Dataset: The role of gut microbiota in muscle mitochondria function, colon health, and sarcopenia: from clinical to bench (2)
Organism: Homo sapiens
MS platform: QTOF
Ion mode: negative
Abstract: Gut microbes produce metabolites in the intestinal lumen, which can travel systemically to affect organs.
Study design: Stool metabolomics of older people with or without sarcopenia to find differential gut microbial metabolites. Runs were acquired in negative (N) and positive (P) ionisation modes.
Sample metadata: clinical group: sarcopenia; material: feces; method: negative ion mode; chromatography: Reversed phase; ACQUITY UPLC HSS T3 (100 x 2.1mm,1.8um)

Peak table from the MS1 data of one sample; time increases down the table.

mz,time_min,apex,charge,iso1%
353.127,4.61,3.7e2,-,-
432.032,4.61,3.5e2,-,-
434.030,4.61,3.0e2,-,-
419.133,4.62,3.5e2,-,-
277.921,4.62,3.3e2,-,-
257.166,4.62,5.3e2,-,-
293.138,4.62,3.5e2,-,-
229.144,4.63,5.4e2,-,-
197.082,4.64,4.7e2,-,-
267.122,4.64,4.5e2,-,-
621.327,4.64,4.2e2,-,-
253.828,4.64,3.7e2,-,-
153.092,4.65,5.3e2,-,-
160.811,4.65,4.8e2,-,-
258.988,4.65,4.0e2,-,-
210.950,4.65,3.5e2,-,-
181.838,4.66,3.4e2,-,-
359.170,4.67,3.8e2,-,-
245.895,4.67,3.4e2,-,-
203.886,4.67,3.0e2,-,-
97.961,4.67,2.7e2,-,-
297.097,4.69,5.3e2,-,-
165.913,4.69,3.2e2,-,-
168.887,4.70,3.8e2,-,-
676.293,4.71,7.5e2,1,37
692.260,4.72,5.2e2,-,-
690.245,4.72,5.0e2,-,-
625.322,4.72,4.7e2,-,-
649.272,4.72,4.4e2,-,-
611.283,4.72,4.0e2,-,-
625.278,4.72,9.7e2,-,-
547.327,4.72,7.7e2,-,-
545.311,4.72,6.2e2,-,-
674.278,4.72,6.0e2,-,-
613.298,4.72,5.6e2,-,-
711.265,4.72,5.2e2,-,-
605.296,4.72,4.3e2,-,-
623.307,4.73,5.9e2,-,-
709.250,4.73,4.3e2,-,-
334.141,4.73,3.6e2,-,-
173.013,4.73,3.3e2,-,-
691.294,4.74,6.0e2,-,-
333.145,4.74,4.6e2,-,-
647.258,4.74,3.8e2,-,-
380.146,4.75,5.8e2,-,-
607.312,4.75,3.7e2,-,-
155.108,4.76,8.7e2,-,-
376.103,4.77,1.0e3,-,-
619.311,4.77,4.2e2,-,-
349.084,4.77,2.7e2,-,-
983.991,4.78,2.8e2,-,-
417.158,4.80,8.6e2,-,-
273.004,4.80,2.7e2,-,-
203.832,4.81,7.1e2,-,-
382.160,4.81,5.5e2,-,-
259.182,4.81,3.5e2,-,-
319.129,4.82,5.5e2,-,-
268.954,4.82,2.8e2,-,-
201.113,4.82,4.5e2,-,-
203.886,4.83,4.4e2,-,-
621.327,4.83,3.7e2,-,-
238.108,4.84,1.0e3,-,-
208.007,4.84,3.5e2,-,-
113.097,4.85,7.5e2,-,-
94.030,4.85,3.6e2,-,-
143.991,4.85,3.1e2,-,-
327.087,4.86,4.5e2,-,-
296.617,4.86,3.1e2,-,-
445.190,4.87,3.9e2,-,-
245.564,4.87,4.4e2,-,-
127.871,4.87,4.1e2,-,-
224.826,4.88,6.7e2,-,-
349.084,4.88,3.2e2,-,-
187.134,4.88,3.2e2,-,-
313.108,4.89,7.5e2,-,-
184.878,4.89,3.5e2,-,-
363.944,4.89,3.1e2,-,-
220.846,4.91,6.1e2,-,-
168.914,4.91,2.6e2,-,-
122.894,4.91,4.8e2,-,-
139.113,4.92,4.1e2,-,-
189.957,4.92,3.4e2,-,-
463.982,4.93,9.6e2,-,-
426.008,4.93,9.3e2,-,-
428.005,4.93,6.8e2,-,-
255.150,4.93,5.2e2,-,-
303.216,4.93,4.7e2,-,-
247.155,4.94,4.0e2,-,-
500.202,4.95,3.5e2,-,-
199.133,4.95,2.6e2,-,-
253.827,4.96,4.0e2,-,-
327.180,4.97,4.9e2,-,-
272.092,4.98,8.2e2,-,-
117.929,4.99,3.6e2,-,-
343.084,5.00,8.0e2,-,-
388.873,5.00,4.0e2,-,-
143.991,5.00,2.8e2,-,-
447.886,5.01,4.2e2,-,-
981.015,5.01,3.7e2,-,-
371.906,5.01,3.3e2,-,-
369.909,5.02,4.9e2,-,-
514.892,5.02,3.7e2,-,-
411.919,5.02,3.0e2,-,-
245.139,5.05,2.8e2,-,-
473.217,5.06,4.4e2,-,-
103.920,5.06,2.9e2,-,-
173.084,5.08,3.5e2,-,-
168.914,5.09,3.5e2,-,-
252.572,5.10,8.9e2,-,-
273.170,5.10,5.4e2,-,-
166.866,5.10,5.2e2,-,-
194.956,5.11,4.2e2,-,-
192.958,5.12,9.9e2,-,-
189.957,5.12,3.3e2,-,-
1036.992,5.13,3.5e2,-,-
223.842,5.14,8.9e2,-,-
213.113,5.14,3.8e2,-,-
425.029,5.14,2.7e2,-,-
390.057,5.15,5.8e2,-,-
313.108,5.16,7.7e2,-,-
376.103,5.16,7.7e2,-,-
253.827,5.16,4.6e2,-,-
491.285,5.16,3.5e2,-,-
155.107,5.16,2.5e2,-,-
254.948,5.16,3.7e2,-,-
261.813,5.16,2.9e2,-,-
203.887,5.17,3.8e2,-,-
197.930,5.17,3.4e2,-,-
395.209,5.18,5.2e2,-,-
315.180,5.18,4.7e2,-,-
173.013,5.18,3.5e2,-,-
299.979,5.18,3.2e2,-,-
393.194,5.19,4.6e2,-,-
981.015,5.19,3.2e2,-,-
171.889,5.19,2.7e2,-,-
193.816,5.20,5.7e2,-,-
762.356,5.21,5.0e2,-,-
258.987,5.21,3.2e2,-,-
268.953,5.21,2.7e2,-,-
789.376,5.21,5.1e2,-,-
255.120,5.21,3.3e2,-,-
181.938,5.21,2.9e2,-,-
726.380,5.22,4.6e2,-,-
215.129,5.23,3.9e2,-,-
485.238,5.24,3.3e2,-,-
201.025,5.25,5.0e2,-,-
222.832,5.26,6.8e2,-,-
357.100,5.26,4.2e2,-,-
184.878,5.26,4.0e2,-,-
218.006,5.26,2.8e2,-,-
183.102,5.27,2.7e2,-,-
168.030,5.28,7.5e2,-,-
116.908,5.28,3.5e2,-,-
363.941,5.28,2.9e2,-,-
172.105,5.28,2.9e2,-,-
339.912,5.30,6.2e2,-,-
341.909,5.30,4.3e2,-,-
116.051,5.30,2.8e2,-,-
198.808,5.31,2.7e2,-,-
119.037,5.31,3.5e2,-,-
393.194,5.32,4.5e2,-,-
153.128,5.32,2.7e2,-,-
400.071,5.35,7.4e2,-,-
283.005,5.35,7.0e2,-,-
312.998,5.35,6.1e2,-,-
285.035,5.35,5.6e2,-,-
487.141,5.35,4.8e2,-,-
344.994,5.35,3.6e2,-,-
103.977,5.35,3.3e2,-,-
297.021,5.35,2.8e2,-,-
313.896,5.36,8.0e2,-,-
285.980,5.36,5.8e2,-,-
291.936,5.36,5.7e2,-,-
105.071,5.36,5.2e2,-,-
258.096,5.36,2.6e2,-,-
209.016,5.36,7.1e2,-,-
225.113,5.36,4.5e2,-,-
369.913,5.36,3.9e2,-,-
273.077,5.37,5.9e2,-,-
333.944,5.37,2.9e2,-,-
393.063,5.38,5.6e2,-,-
169.123,5.39,2.7e2,-,-
201.889,5.41,3.7e2,-,-
297.983,5.42,4.9e2,-,-
197.931,5.42,3.0e2,-,-
243.160,5.46,4.2e2,-,-
92.929,5.46,3.7e2,-,-
256.822,5.46,5.1e2,-,-
181.938,5.47,3.4e2,-,-
206.975,5.48,2.6e2,-,-
268.953,5.50,3.5e2,-,-
218.006,5.50,2.7e2,-,-
363.941,5.50,2.5e2,-,-
261.170,5.50,3.2e2,-,-
387.201,5.51,8.9e2,-,-
153.128,5.52,3.9e2,-,-
249.977,5.53,3.4e2,-,-
216.880,5.53,2.8e2,-,-
138.019,5.54,3.9e2,-,-
417.321,5.55,2.8e2,-,-
